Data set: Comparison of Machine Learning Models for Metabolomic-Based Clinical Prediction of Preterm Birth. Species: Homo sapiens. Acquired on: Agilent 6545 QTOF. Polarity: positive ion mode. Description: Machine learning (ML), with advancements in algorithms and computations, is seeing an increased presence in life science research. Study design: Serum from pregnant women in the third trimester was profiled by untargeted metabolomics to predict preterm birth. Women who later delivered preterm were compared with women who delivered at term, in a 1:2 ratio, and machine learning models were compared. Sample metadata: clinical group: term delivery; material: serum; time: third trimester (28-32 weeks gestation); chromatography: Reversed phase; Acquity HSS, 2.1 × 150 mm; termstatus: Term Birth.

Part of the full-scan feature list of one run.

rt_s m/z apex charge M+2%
491 351.176 1.6e3 1 -
491 299.182 2.7e3 1 -
491 302.304 2.1e3 1 -
491 397.182 7.3e2 - -
491 307.150 6.8e2 - -
492 359.218 8.1e2 - -
492 257.070 7.9e2 - -
492 379.207 6.8e2 - -
492 608.874 6.6e2 - -
492 414.298 1.7e3 1 -
492 140.068 1.3e3 - -
492 586.359 1.2e3 - -
492 265.146 1.0e3 - -
492 373.218 8.2e2 - -
492 224.095 6.8e2 - -
492 472.302 4.1e3 1 -
492 450.320 2.0e3 1 -
492 432.309 1.7e3 1 -
492 244.637 1.0e3 - -
492 230.112 6.8e2 - -
493 285.064 1.1e3 - -
493 608.372 8.5e2 - -
493 347.265 8.2e2 - -
493 630.385 7.5e2 2 -
493 219.135 6.8e2 - -
493 263.161 4.7e3 1 -
493 586.861 8.4e2 2 -
494 421.181 1.0e3 - -
494 299.146 9.9e2 - -
494 255.099 1.6e3 - -
494 437.177 9.1e2 - -
494 240.120 1.8e3 - -
494 196.591 7.2e2 - -
495 233.151 1.3e3 - -
495 248.161 8.3e2 - -
495 309.130 7.3e2 - -
495 253.141 2.0e3 1 -
495 213.148 1.3e3 - -
495 155.570 1.1e3 - -
495 275.122 1.7e3 - -
